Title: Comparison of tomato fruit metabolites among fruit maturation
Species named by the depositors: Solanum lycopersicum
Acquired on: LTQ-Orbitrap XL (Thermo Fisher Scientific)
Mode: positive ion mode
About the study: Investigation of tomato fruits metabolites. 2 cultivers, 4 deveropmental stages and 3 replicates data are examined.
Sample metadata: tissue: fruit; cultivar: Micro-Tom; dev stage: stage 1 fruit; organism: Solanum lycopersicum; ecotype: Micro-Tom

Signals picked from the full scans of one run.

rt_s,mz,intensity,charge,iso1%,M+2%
1527,1059.055,1.7e6,2,127,-
1527,540.811,3.1e5,-,-,-
1527,578.467,3.0e5,-,-,-
1528,1065.547,3.0e7,1,54,13
1528,118.395,2.0e6,-,-,-
1528,1050.051,1.1e6,2,115,-
1528,118.506,1.0e6,-,-,-
1528,1066.050,8.9e5,1,34,-
1530,1074.062,2.3e6,2,101,-
1530,579.390,2.2e6,1,38,7
1530,1082.575,6.7e5,1,52,21
1530,1051.556,4.2e5,-,-,-
1531,741.442,3.2e6,1,38,9
1532,1101.087,2.7e6,2,143,-
1533,1100.585,6.2e6,1,62,16
1533,122.288,3.5e5,-,-,-
1536,1034.500,3.0e5,-,-,-
1545,636.411,7.3e5,1,34,-
1545,555.296,5.0e5,2,52,-
1550,576.389,3.4e5,1,34,-
1553,1032.538,3.4e5,1,53,-
1569,1004.542,2.8e6,1,51,16
1569,355.727,3.5e5,2,43,-
1571,511.288,1.2e6,2,52,-
1571,421.748,3.3e5,2,52,-
1575,903.495,3.2e6,1,50,15
1583,811.265,1.2e6,1,41,10
1612,1004.542,6.0e5,1,54,16
1617,1181.595,4.6e5,1,65,21
1628,753.405,4.3e6,1,43,11
1630,102.091,3.7e5,-,-,-
1635,1048.569,6.5e5,1,59,20
1635,533.301,5.6e5,2,59,-
1635,592.421,5.0e5,1,38,7
1640,102.091,4.2e5,-,-,-
1660,918.506,3.4e5,1,49,15
1690,273.076,2.2e6,1,17,1
1721,102.091,4.0e5,-,-,-
1753,584.275,9.3e5,1,36,7
1760,102.091,3.7e5,-,-,-
1776,244.191,3.2e5,1,12,-
1786,102.091,3.3e5,-,-,-
1812,102.091,3.5e5,-,-,-
1824,102.091,3.3e5,-,-,-
1840,102.091,4.0e5,-,-,-
1866,249.206,5.6e5,1,14,-
1872,102.091,3.6e5,-,-,-
1900,102.091,4.1e5,-,-,-
1901,1093.237,5.5e6,2,72,-
1901,1092.986,4.2e6,2,126,-
1901,1092.736,2.3e6,-,-,-
1901,121.471,3.8e5,-,-,-
1901,121.499,3.6e5,-,-,-
1903,376.038,1.9e6,-,-,-
1903,378.035,1.8e6,1,16,33
1903,810.415,7.6e5,1,36,4
1909,810.916,6.0e5,1,17,-
1917,1107.493,3.5e5,1,24,-
1952,102.091,3.4e5,-,-,-
1963,102.091,3.6e5,-,-,-
1978,228.196,7.4e5,1,14,-
1993,102.091,3.4e5,-,-,-
1996,577.373,3.5e6,1,36,7
2003,102.091,3.4e5,-,-,-
2021,102.091,3.7e5,-,-,-
2075,102.091,3.4e5,-,-,-
2092,253.086,2.0e6,1,18,1
2097,102.091,3.4e5,-,-,-
2135,102.091,3.7e5,-,-,-
2155,102.091,3.4e5,-,-,-
2181,102.091,3.5e5,-,-,-
2226,102.091,3.2e5,-,-,-
2242,102.091,3.2e5,-,-,-
2325,102.091,3.3e5,-,-,-
2345,316.285,1.0e6,1,20,2
2392,102.091,3.1e5,-,-,-
2418,654.333,8.2e5,1,33,6
2426,102.091,2.9e5,-,-,-
2446,288.253,4.8e5,1,17,-
2454,318.300,8.9e5,1,18,2
2463,432.238,3.4e5,1,24,-
2465,415.211,3.3e5,1,24,4
2469,102.091,3.2e5,-,-,-
2483,102.091,3.0e5,-,-,-
2513,102.091,3.0e5,-,-,-
2560,235.180,3.5e6,-,-,-
2560,102.091,3.0e5,-,-,-
2605,607.265,3.4e5,-,-,-
2813,433.258,6.0e5,1,27,4
2827,450.285,3.0e5,-,-,-
2843,236.184,5.1e5,-,-,-
2873,316.285,5.5e5,1,18,2
3128,228.232,3.7e5,1,17,-
3198,600.468,3.1e5,1,34,6
3202,556.442,3.3e5,1,32,-
3211,512.416,3.8e5,1,30,-
3219,468.389,3.6e5,1,27,3
3223,424.363,2.9e5,1,24,3
3265,254.248,6.0e5,1,18,-
3294,344.316,4.6e5,1,20,2
